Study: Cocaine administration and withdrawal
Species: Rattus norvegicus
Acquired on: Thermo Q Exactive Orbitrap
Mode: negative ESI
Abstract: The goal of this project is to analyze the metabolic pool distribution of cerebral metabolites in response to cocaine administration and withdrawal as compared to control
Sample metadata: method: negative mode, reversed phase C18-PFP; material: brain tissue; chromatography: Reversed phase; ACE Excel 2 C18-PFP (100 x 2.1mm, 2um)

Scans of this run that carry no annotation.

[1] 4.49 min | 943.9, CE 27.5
m/z        rel_int
---------------------
492.3      7
618.4      27
620.3      100
621.4      27
739.7      10
761.3      49
789.5      12
810.8      8
838.7      7
848.8      11
870.8      46
871.8      12
907.5      19
908.5      8

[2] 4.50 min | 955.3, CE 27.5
m/z        rel_int
---------------------
618.4      6
619.5      5
642.3      13
922.8      7
925.2      4
928.7      14
929.6      7
931.1      5
932.0      12
934.1      14
937.5      100
938.3      9
940.1      6

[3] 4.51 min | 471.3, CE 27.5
m/z        rel_int
---------------------
348.4      4
385.3      8
414.8      7
426.4      14
427.3      9
452.3      7
453.3      100
454.2      21

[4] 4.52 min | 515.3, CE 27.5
m/z        rel_int
---------------------
411.3      27
412.3      7
497.2      100
498.3      24

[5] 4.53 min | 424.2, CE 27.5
m/z        rel_int
---------------------
128.0      27
295.2      81
296.2      9
355.2      10
356.2      5
379.4      10
380.2      24
381.3      8
406.2      100
407.2      29

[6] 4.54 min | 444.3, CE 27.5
m/z        rel_int
---------------------
128.0      41
146.0      59
181.1      9
225.1      10
271.2      22
314.2      27
315.3      32
382.3      8
399.2      11
400.3      91
401.3      22
425.2      10
426.2      100
427.2      34

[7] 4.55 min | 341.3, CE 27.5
m/z        rel_int
---------------------
223.1      100
297.1      21
298.2      16

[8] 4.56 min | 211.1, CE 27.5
m/z        rel_int
---------------------
154.0      100
167.1      50

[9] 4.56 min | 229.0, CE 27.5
m/z        rel_int
---------------------
86.9       5
167.1      5
169.0      5
170.2      4
171.1      4
181.0      4
183.1      40
184.7      100
189.0      74
197.1      7
206.7      5
211.2      73
229.2      6

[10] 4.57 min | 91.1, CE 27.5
m/z        rel_int
---------------------
58.9       4
71.0       7
89.0       3
90.9       100

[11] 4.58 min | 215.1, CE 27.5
m/z        rel_int
---------------------
85.1       5
113.1      7
169.0      100
170.1      10
171.2      8
179.1      8
195.1      7
197.1      14

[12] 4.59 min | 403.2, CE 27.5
m/z        rel_int
---------------------
119.0      8
143.0      10
149.0      6
179.0      12
223.1      100
224.0      5
301.3      6
335.1      5
358.1      10
359.2      5
373.9      5
384.3      7
385.3      10

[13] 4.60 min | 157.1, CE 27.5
m/z        rel_int
---------------------
113.0      1
139.0      1
157.0      100

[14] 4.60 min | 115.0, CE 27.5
m/z        rel_int
---------------------
71.0       9
97.0       1
115.0      100

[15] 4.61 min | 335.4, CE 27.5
m/z        rel_int
---------------------
187.1      6
257.2      8
273.2      10
275.2      19
294.9      100
299.2      5
316.2      5
317.3      25
318.2      6

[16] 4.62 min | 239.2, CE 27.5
m/z        rel_int
---------------------
129.0      69
195.2      6
221.1      100

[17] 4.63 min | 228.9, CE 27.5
m/z        rel_int
---------------------
87.1       4
114.9      11
166.1      4
167.1      23
183.1      6
184.1      7
184.8      67
189.0      100
189.9      6
211.1      43

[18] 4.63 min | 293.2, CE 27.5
m/z        rel_int
---------------------
221.1      37
236.1      100

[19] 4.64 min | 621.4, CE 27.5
m/z        rel_int
---------------------
535.5      100
536.5      22
559.4      56
560.4      25
603.6      56
604.5      12

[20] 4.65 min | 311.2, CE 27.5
m/z        rel_int
---------------------
249.2      100
250.2      13
293.1      41
294.2      6

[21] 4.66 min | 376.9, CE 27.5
m/z        rel_int
---------------------
315.0      100
358.9      7

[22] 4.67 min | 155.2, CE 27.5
m/z        rel_int
---------------------
71.1       1
110.9      5
113.0      1
125.0      1
126.9      6
136.0      1
137.0      6
146.2      3
155.2      100

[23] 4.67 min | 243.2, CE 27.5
m/z        rel_int
---------------------
125.0      100
169.1      23

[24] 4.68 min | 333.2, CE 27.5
m/z        rel_int
---------------------
203.1      4
205.1      10
259.2      4
283.2      5
285.2      54
286.3      14
287.2      100
288.2      17
314.2      6
315.1      7

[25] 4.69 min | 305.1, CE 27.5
m/z        rel_int
---------------------
251.1      4
263.1      5
277.1      100
278.2      20

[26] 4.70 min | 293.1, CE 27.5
m/z        rel_int
---------------------
193.1      38
221.1      38
236.1      100
249.2      28

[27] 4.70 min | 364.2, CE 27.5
m/z        rel_int
---------------------
246.1      90
247.3      11
290.2      12
320.2      100
321.2      9

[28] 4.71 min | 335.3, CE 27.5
m/z        rel_int
---------------------
271.4      4
273.2      100
274.2      18
291.2      18
292.2      4
295.0      14
299.3      5
317.2      72
318.2      15

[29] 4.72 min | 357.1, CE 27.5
m/z        rel_int
---------------------
312.5      6
313.4      23
314.2      100
339.2      20

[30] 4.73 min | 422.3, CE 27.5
m/z        rel_int
---------------------
123.8      40
151.0      6
202.9      22
231.5      6
232.2      22
256.1      51
257.1      8
314.3      5
315.4      5
316.1      100
317.2      15
405.2      7
406.3      5
407.2      4

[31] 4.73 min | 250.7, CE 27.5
m/z        rel_int
---------------------
141.1      4
179.1      12
188.9      34
205.6      16
206.6      100
218.1      5
220.0      4
223.3      7
233.1      28
235.1      11

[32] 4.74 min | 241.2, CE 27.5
m/z        rel_int
---------------------
98.9       8
141.0      42
195.2      4
196.1      4
197.1      12
222.0      6
223.1      100
224.1      26
225.0      4

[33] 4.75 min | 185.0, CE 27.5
m/z        rel_int
---------------------
88.9       19
92.1       5
97.0       9
114.9      19
121.9      5
125.1      12
127.2      4
140.0      16
141.1      69
153.2      12
166.8      100
185.0      49

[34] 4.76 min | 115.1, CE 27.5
m/z        rel_int
---------------------
71.0       12
96.9       1
115.0      100

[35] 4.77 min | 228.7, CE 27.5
m/z        rel_int
---------------------
137.7      4
167.3      4
184.7      60
189.0      100
189.8      5
211.0      12

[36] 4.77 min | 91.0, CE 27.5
m/z        rel_int
---------------------
59.0       6
71.0       4
88.9       2
91.0       100

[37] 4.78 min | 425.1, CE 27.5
m/z        rel_int
---------------------
381.1      100
382.2      22

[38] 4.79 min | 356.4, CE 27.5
m/z        rel_int
---------------------
162.0      100
263.2      9

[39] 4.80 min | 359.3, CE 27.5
m/z        rel_int
---------------------
203.1      6
217.2      6
271.2      9
281.2      7
297.2      100
298.2      22
315.2      82
316.3      13
341.2      35
342.3      11

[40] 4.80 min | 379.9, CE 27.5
m/z        rel_int
---------------------
348.0      100

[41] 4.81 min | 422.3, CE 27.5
m/z        rel_int
---------------------
124.0      21
203.0      6
232.0      15
256.1      24
316.1      100
317.1      13

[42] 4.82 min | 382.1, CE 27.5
m/z        rel_int
---------------------
348.2      4
349.0      29
350.0      100

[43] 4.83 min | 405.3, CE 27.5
m/z        rel_int
---------------------
225.2      70
226.2      8
243.3      6
288.1      42
301.6      5
325.2      6
331.6      4
332.3      19
360.3      22
361.4      11
362.3      100
386.2      6
387.2      21
388.4      8

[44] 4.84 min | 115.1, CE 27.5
m/z        rel_int
---------------------
70.8       10
97.1       1
115.0      100

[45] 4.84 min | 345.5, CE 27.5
m/z        rel_int
---------------------
271.3      6
280.4      52
281.4      100
282.4      56
283.5      8
324.6      23
325.4      31
326.4      18

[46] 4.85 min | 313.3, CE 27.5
m/z        rel_int
---------------------
251.2      100
252.2      16
295.2      50
296.3      9

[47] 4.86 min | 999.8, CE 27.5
m/z        rel_int
---------------------
980.5      26
982.5      4
985.3      100

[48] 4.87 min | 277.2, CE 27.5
m/z        rel_int
---------------------
205.1      47
206.2      4
221.1      8
233.2      100
234.2      12

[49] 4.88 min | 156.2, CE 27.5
m/z        rel_int
---------------------
59.1       4
84.9       4
95.0       6
101.0      4
111.1      20
112.0      5
113.0      18
122.9      3
127.1      7
137.0      30
138.3      8
139.1      18
147.3      12
156.2      100

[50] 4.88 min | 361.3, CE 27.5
m/z        rel_int
---------------------
299.3      100
300.4      21
317.3      23
318.4      6
343.2      44
344.2      10

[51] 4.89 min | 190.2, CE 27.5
m/z        rel_int
---------------------
190.2      100

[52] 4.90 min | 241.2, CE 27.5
m/z        rel_int
---------------------
111.1      7
129.1      100
195.2      5
223.1      74
224.3      5

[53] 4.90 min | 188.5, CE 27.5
m/z        rel_int
---------------------
111.1      1
125.2      2
157.2      1
169.3      8
171.1      2
188.4      100

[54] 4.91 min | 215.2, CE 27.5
m/z        rel_int
---------------------
169.1      32
179.2      7
197.1      100
198.1      8

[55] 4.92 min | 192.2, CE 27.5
m/z        rel_int
---------------------
137.1      1
163.1      2
164.1      1
165.2      1
192.2      100

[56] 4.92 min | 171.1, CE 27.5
m/z        rel_int
---------------------
127.1      1
153.1      1
171.0      100

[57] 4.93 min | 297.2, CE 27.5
m/z        rel_int
---------------------
151.0      100
225.1      42

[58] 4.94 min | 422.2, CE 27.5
m/z        rel_int
---------------------
123.9      47
150.9      6
203.0      24
229.0      6
232.0      30
256.0      33
314.3      6
316.1      100
317.1      19
390.1      4

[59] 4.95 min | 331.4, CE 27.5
m/z        rel_int
---------------------
313.3      100
314.4      23

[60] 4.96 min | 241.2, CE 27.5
m/z        rel_int
---------------------
113.1      26
127.1      100
128.2      4
129.0      10
177.1      6
184.1      19
185.0      6
197.2      7
223.2      33
224.1      5

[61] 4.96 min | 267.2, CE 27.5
m/z        rel_int
---------------------
157.1      54
167.1      10
169.2      9
179.2      61
180.2      14
181.1      17
195.2      12
204.8      9
222.0      9
223.1      59
224.2      11
248.4      8
249.1      100
250.2      11

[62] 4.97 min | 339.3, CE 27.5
m/z        rel_int
---------------------
183.0      6
209.1      4
221.0      9
237.1      8
265.2      84
277.2      100
278.3      19
294.3      5
295.3      9
320.2      5
321.3      40
322.3      11

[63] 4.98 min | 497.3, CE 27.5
m/z        rel_int
---------------------
172.0      29
173.0      12
417.2      100
418.3      31
479.4      13
480.4      4

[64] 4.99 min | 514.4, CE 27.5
m/z        rel_int
---------------------
351.3      1
353.4      8
371.3      3
389.5      1
412.4      1
414.3      2
430.5      2
469.3      2
470.1      2
495.3      2
496.3      6
497.2      4
512.3      1
514.3      100

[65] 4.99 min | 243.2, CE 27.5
m/z        rel_int
---------------------
96.9       5
99.0       7
127.1      15
197.2      100
198.2      5
207.2      15
223.1      17
224.1      8
225.2      21
243.2      7

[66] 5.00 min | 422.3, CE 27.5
m/z        rel_int
---------------------
124.0      30
150.9      6
203.1      13
232.1      26
256.0      55
257.2      8
314.2      6
316.1      100
317.1      19
377.2      9
378.2      4
390.4      4
403.3      9
405.1      10

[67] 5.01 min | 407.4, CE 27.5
m/z        rel_int
---------------------
251.2      6
289.2      12
325.3      8
327.3      13
343.3      75
344.2      19
345.3      100
346.3      27
353.3      16
371.3      13
372.3      4
389.3      6

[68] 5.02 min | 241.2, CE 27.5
m/z        rel_int
---------------------
83.0       11
139.1      6
157.0      21
197.1      15
223.1      100
224.1      10

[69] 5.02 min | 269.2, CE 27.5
m/z        rel_int
---------------------
169.0      41
171.2      9
195.2      6
197.1      6
223.2      17
224.3      8
225.2      5
249.3      8
250.4      9
251.1      100
252.2      18

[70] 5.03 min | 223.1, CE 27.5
m/z        rel_int
---------------------
96.0       15
123.9      12
141.0      100
195.0      7
205.1      6

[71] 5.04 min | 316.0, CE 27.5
m/z        rel_int
---------------------
227.1      45
228.2      11
271.4      25
272.2      100
297.3      11

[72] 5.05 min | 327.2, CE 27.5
m/z        rel_int
---------------------
251.3      9
265.1      56
295.2      100
296.2      24
297.3      9
309.1      26

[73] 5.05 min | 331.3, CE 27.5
m/z        rel_int
---------------------
313.3      100
314.3      24
331.2      6

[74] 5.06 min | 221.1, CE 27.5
m/z        rel_int
---------------------
123.1      6
177.1      100
203.1      10

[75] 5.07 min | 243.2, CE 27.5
m/z        rel_int
---------------------
141.1      12
197.1      100
198.1      5
207.2      8
223.1      8
225.2      13

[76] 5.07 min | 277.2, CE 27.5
m/z        rel_int
---------------------
205.2      61
233.2      100

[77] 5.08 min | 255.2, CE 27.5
m/z        rel_int
---------------------
97.0       4
113.0      24
141.0      100
210.3      5
211.2      10
237.3      36

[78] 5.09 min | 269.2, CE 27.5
m/z        rel_int
---------------------
127.1      7
139.1      33
141.0      25
143.0      6
155.0      18
157.0      16
223.1      10
224.2      4
225.2      100
226.3      14
250.2      7
251.2      62
252.3      14
269.3      6

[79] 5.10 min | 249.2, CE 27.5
m/z        rel_int
---------------------
205.2      100
206.1      9

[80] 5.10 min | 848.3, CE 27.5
m/z        rel_int
---------------------
447.3      6
699.6      5
700.8      36
701.7      25
726.9      14
727.6      100
728.5      19
771.5      18
785.9      7
786.6      62
797.5      5

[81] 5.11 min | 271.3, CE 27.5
m/z        rel_int
---------------------
113.0      4
141.1      7
225.2      51
226.2      11
252.5      11
253.2      100
254.3      14

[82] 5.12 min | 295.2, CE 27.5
m/z        rel_int
---------------------
183.2      14
185.1      74
186.1      5
197.2      5
207.2      20
209.1      5
235.2      19
237.2      4
251.2      13
276.2      5
277.2      100
278.2      14
292.1      9

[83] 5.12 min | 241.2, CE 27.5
m/z        rel_int
---------------------
141.0      100

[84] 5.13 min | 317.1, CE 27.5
m/z        rel_int
---------------------
273.1      100

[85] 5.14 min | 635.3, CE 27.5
m/z        rel_int
---------------------
245.0      7
307.2      5
407.2      100
408.2      14
463.3      10
481.3      28
543.3      13

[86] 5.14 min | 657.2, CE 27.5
m/z        rel_int
---------------------
245.1      32
253.2      11
329.0      46
403.1      6
481.2      100
482.2      20
565.2      51
566.3      8

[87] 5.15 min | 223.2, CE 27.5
m/z        rel_int
---------------------
83.0       5
203.0      4
205.1      100
223.1      30

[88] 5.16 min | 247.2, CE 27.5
m/z        rel_int
---------------------
149.1      9
203.1      100

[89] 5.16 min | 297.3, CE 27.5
m/z        rel_int
---------------------
169.1      19
179.2      5
183.0      5
185.1      23
197.1      27
237.3      4
251.3      11
279.2      100
280.2      16

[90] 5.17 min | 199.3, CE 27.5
m/z        rel_int
---------------------
181.1      1
199.2      100

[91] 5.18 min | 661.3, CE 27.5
m/z        rel_int
---------------------
245.1      6
307.0      7
433.2      100
434.3      17
489.3      7
507.3      24
569.4      11
